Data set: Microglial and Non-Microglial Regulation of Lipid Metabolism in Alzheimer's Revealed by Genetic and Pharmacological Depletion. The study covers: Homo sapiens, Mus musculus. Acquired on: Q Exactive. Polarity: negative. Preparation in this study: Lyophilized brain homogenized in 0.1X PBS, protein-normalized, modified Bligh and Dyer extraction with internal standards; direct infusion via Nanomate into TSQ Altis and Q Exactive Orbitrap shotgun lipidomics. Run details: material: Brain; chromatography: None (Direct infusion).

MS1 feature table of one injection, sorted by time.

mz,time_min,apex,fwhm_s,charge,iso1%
532.369,3.54,5.7e3,4,-,-
872.634,3.57,5.6e3,4,-,-
582.294,3.57,4.7e3,6,-,-
551.223,3.57,4.2e3,4,-,-
511.228,3.58,5.8e3,10,-,-
530.372,3.59,8.5e3,8,-,-
505.182,3.59,8.4e3,8,-,-
781.513,3.59,7.9e3,5,-,-
600.426,3.59,7.6e3,4,-,-
800.562,3.59,7.5e3,4,-,-
535.192,3.59,7.4e3,5,-,-
509.249,3.59,7.2e3,21,-,-
592.455,3.59,6.9e3,6,-,-
537.244,3.59,6.3e3,8,-,-
519.233,3.59,5.7e3,5,-,-
591.400,3.59,5.3e3,4,-,-
536.978,3.59,5.0e3,3,-,-
893.617,3.60,7.1e3,7,-,-
832.513,3.60,6.9e3,7,-,-
864.612,3.60,6.1e3,6,-,-
900.482,3.61,5.6e3,6,-,-
519.160,3.62,6.3e3,10,-,-
561.403,3.62,5.8e3,5,-,-
549.228,3.63,7.2e3,7,-,-
780.581,3.63,5.6e3,3,-,-
851.588,3.65,6.8e3,5,-,-
736.390,3.66,8.2e4,2,1,37
654.945,3.66,7.6e4,3,-,-
738.504,3.66,6.9e4,3,1,51
581.431,3.66,6.8e4,3,1,32
907.633,3.66,6.7e4,6,-,-
720.937,3.66,6.6e4,5,-,-
681.471,3.66,6.4e4,3,1,46
920.843,3.66,6.4e4,2,-,-
839.559,3.66,6.2e4,3,1,29
832.604,3.66,6.0e4,4,-,-
754.572,3.66,6.0e4,2,1,48
777.561,3.66,5.8e4,3,-,-
629.488,3.66,5.7e4,3,1,39
631.504,3.66,5.4e4,4,1,39
842.524,3.66,5.3e4,4,1,52
760.510,3.66,5.3e4,4,1,42
742.937,3.66,5.2e4,2,-,-
657.519,3.66,5.0e4,4,1,46
704.941,3.66,4.9e4,4,-,-
870.925,3.66,4.8e4,2,-,-
886.920,3.66,4.8e4,2,-,-
970.917,3.66,4.7e4,3,-,-
882.528,3.66,4.6e4,3,-,-
842.929,3.66,4.5e4,5,-,-
804.934,3.66,4.5e4,4,-,-
793.595,3.66,4.5e4,4,1,42
544.315,3.66,4.4e4,2,-,-
823.523,3.66,4.4e4,2,1,34
792.933,3.66,4.4e4,4,-,-
756.588,3.66,4.3e4,2,1,56
934.938,3.66,4.3e4,2,-,-
892.577,3.66,4.2e4,3,1,48
530.299,3.66,4.1e4,2,-,-
679.504,3.66,4.0e4,3,1,41
875.925,3.66,3.9e4,4,-,-
763.549,3.66,3.9e4,3,1,69
943.504,3.66,3.9e4,2,1,43
992.919,3.66,3.7e4,3,-,-
775.931,3.66,3.6e4,2,-,-
892.926,3.66,3.6e4,2,-,-
819.528,3.66,3.6e4,5,-,-
820.462,3.66,3.6e4,2,-,-
912.456,3.66,3.5e4,2,-,-
804.468,3.66,3.4e4,2,1,40
832.499,3.66,3.3e4,3,1,50
920.608,3.66,3.3e4,4,1,61
806.565,3.66,3.2e4,2,1,47
926.929,3.66,3.2e4,3,-,-
809.503,3.66,3.1e4,4,-,-
968.939,3.66,3.1e4,3,-,-
904.927,3.66,3.1e4,3,-,-
851.634,3.66,3.1e4,3,-,-
958.917,3.66,3.0e4,2,-,-
795.567,3.66,3.0e4,3,-,-
910.460,3.66,3.0e4,2,-,-
846.499,3.66,3.0e4,3,-,-
936.915,3.66,2.9e4,4,-,-
925.922,3.66,2.9e4,4,-,-
942.922,3.66,2.9e4,2,-,-
866.652,3.66,2.9e4,4,-,-
737.487,3.66,2.7e4,3,-,-
874.485,3.66,2.7e4,2,-,-
876.619,3.66,2.6e4,4,-,-
960.931,3.66,2.6e4,3,-,-
868.946,3.66,2.5e4,4,-,-
782.564,3.66,2.5e4,3,-,-
975.917,3.66,2.4e4,3,-,-
867.546,3.66,2.4e4,5,-,-
830.483,3.66,2.4e4,4,-,-
881.536,3.66,2.4e4,3,-,-
838.625,3.66,2.4e4,9,1,85
808.583,3.66,2.2e4,4,-,-
603.473,3.66,2.2e4,3,-,-
886.441,3.66,2.2e4,2,-,-
876.525,3.66,2.2e4,3,-,-
528.307,3.66,2.1e4,3,-,-
785.504,3.66,2.1e4,5,-,-
780.552,3.66,2.0e4,9,-,-
946.578,3.66,2.0e4,3,-,-
884.444,3.66,1.9e4,5,-,-
918.593,3.66,1.8e4,4,-,-
737.533,3.66,1.8e4,4,-,-
902.517,3.66,1.8e4,5,-,-
769.566,3.66,1.8e4,4,-,-
721.500,3.66,1.8e4,4,-,-
751.425,3.66,1.8e4,5,-,-
782.525,3.66,1.7e4,4,-,-
709.454,3.66,1.7e4,8,-,-
876.483,3.66,1.6e4,4,-,-
904.513,3.66,1.5e4,8,-,-
595.410,3.66,1.5e4,3,-,-
898.506,3.66,1.5e4,7,-,-
734.531,3.66,1.5e4,4,-,-
916.506,3.66,1.4e4,5,-,-
824.351,3.66,1.4e4,5,-,-
878.518,3.66,1.4e4,5,-,-
903.602,3.66,1.3e4,5,-,-
812.533,3.67,2.5e4,4,-,-
850.605,3.67,2.0e4,4,-,-
859.520,3.67,2.0e4,5,-,-
872.589,3.67,1.3e4,5,-,-
819.571,3.67,1.1e4,9,-,-
523.316,3.68,5.5e3,4,-,-
831.547,3.69,1.2e4,4,-,-
768.512,3.69,1.1e4,3,-,-
830.624,3.69,8.8e3,4,-,-
563.420,3.69,8.2e3,4,-,-
790.416,3.69,7.0e3,5,-,-
781.511,3.69,6.7e3,3,-,-
823.540,3.69,6.5e3,9,-,-
872.633,3.69,6.4e3,5,-,-
523.192,3.73,5.8e3,4,-,-
792.564,3.75,5.4e3,12,-,-
846.478,3.75,3.9e3,4,-,-
893.617,3.76,1.1e4,12,-,-
895.577,3.76,7.4e3,7,-,-
556.314,3.76,6.8e3,5,-,-
702.541,3.76,6.7e3,6,-,-
902.634,3.76,6.5e3,5,-,-
900.483,3.76,5.5e3,3,-,-
582.294,3.76,5.5e3,6,-,-
579.445,3.76,5.4e3,4,-,-
874.603,3.76,5.2e3,5,-,-
821.466,3.76,4.3e3,5,-,-
549.228,3.77,8.1e3,9,-,-
505.203,3.77,7.3e3,4,-,-
911.463,3.77,5.9e3,10,-,-
895.484,3.77,4.4e3,3,-,-
507.321,3.78,5.2e3,5,-,-
547.192,3.78,4.4e3,4,-,-
540.265,3.78,4.3e3,4,-,-
952.832,3.81,6.9e4,2,-,-
920.922,3.81,6.0e4,2,-,-
954.923,3.81,4.8e4,2,-,-
886.840,3.81,4.5e4,2,-,-
986.912,3.81,4.0e4,2,-,-
820.929,3.81,3.8e4,2,-,-
754.937,3.81,3.4e4,2,-,-
854.930,3.81,3.3e4,2,-,-
934.938,3.81,2.5e4,2,-,-
920.842,3.81,2.4e4,6,-,-
992.919,3.81,1.9e4,3,-,-
654.944,3.81,1.9e4,2,-,-
970.917,3.81,1.9e4,2,-,-
868.946,3.81,1.5e4,2,-,-
788.939,3.81,1.4e4,2,-,-
592.455,3.81,1.0e4,4,-,-
631.485,3.81,8.3e3,6,-,-
561.403,3.81,7.4e3,7,-,-
627.528,3.81,7.0e3,7,-,-
681.500,3.81,6.5e3,3,-,-
847.502,3.81,6.0e3,5,-,-
814.512,3.81,5.8e3,7,-,-
543.375,3.81,5.6e3,3,-,-
576.283,3.82,6.0e3,7,-,-
519.161,3.83,6.1e3,6,-,-
874.649,3.83,4.0e3,4,-,-
851.588,3.84,6.6e3,5,-,-
563.223,3.84,4.8e3,4,-,-
527.231,3.85,4.8e3,6,-,-
535.192,3.85,4.9e3,4,-,-
683.467,3.86,8.1e3,7,-,-
821.466,3.86,5.8e3,5,-,-
855.519,3.87,7.5e3,6,-,-
820.602,3.87,7.2e3,8,-,-
845.543,3.87,6.8e3,4,-,-
898.505,3.87,6.4e3,5,-,-
549.208,3.87,5.8e3,6,-,-
904.595,3.87,4.6e3,5,-,-
582.294,3.88,5.8e3,7,-,-
654.944,3.90,2.3e4,4,-,-
886.919,3.90,1.7e4,5,-,-
720.936,3.90,1.6e4,4,-,-
868.946,3.90,1.3e4,6,-,-
856.495,3.90,7.4e3,10,-,-
795.593,3.90,6.3e3,4,-,-
864.613,3.90,5.5e3,5,-,-
748.522,3.92,5.9e4,3,-,-
657.519,3.92,3.6e4,5,-,-
820.929,3.92,3.5e4,3,-,-
779.575,3.92,3.4e4,3,-,-
745.554,3.92,3.2e4,5,-,-
776.547,3.92,3.0e4,3,-,-
814.550,3.92,2.7e4,3,-,-
767.516,3.92,2.7e4,5,-,-
849.656,3.92,2.7e4,2,-,-
789.522,3.92,2.6e4,4,-,-
881.514,3.92,2.4e4,6,-,-
724.517,3.92,2.2e4,3,-,-
875.924,3.92,1.8e4,3,-,-
925.921,3.92,1.7e4,5,-,-
888.663,3.92,1.7e4,4,-,-
782.563,3.92,1.7e4,5,-,-
871.558,3.92,1.6e4,8,-,-
942.922,3.92,1.6e4,5,-,-
680.507,3.92,1.6e4,9,-,-
846.499,3.92,1.6e4,12,-,-
804.934,3.92,1.5e4,4,-,-
842.586,3.92,1.5e4,3,-,-
800.562,3.92,1.2e4,4,-,-
852.838,3.92,1.2e4,6,-,-
528.306,3.92,1.1e4,5,-,-
600.426,3.92,1.1e4,4,-,-
820.849,3.92,1.1e4,4,-,-
768.456,3.92,1.0e4,8,-,-
786.847,3.92,9.4e3,4,-,-
579.445,3.92,9.4e3,5,-,-
872.634,3.92,9.2e3,8,-,-
819.571,3.92,9.1e3,12,-,-
836.469,3.92,9.1e3,4,-,-
770.566,3.92,8.9e3,6,-,-
877.528,3.92,8.7e3,5,-,-
874.649,3.92,8.0e3,4,-,-
845.606,3.92,7.9e3,5,-,-
576.283,3.92,7.4e3,6,-,-
760.482,3.95,4.7e3,3,-,-
808.584,3.96,1.1e4,4,-,-
813.542,3.96,7.0e3,3,-,-
772.580,3.96,6.8e3,5,-,-
519.233,3.96,5.7e3,6,-,-
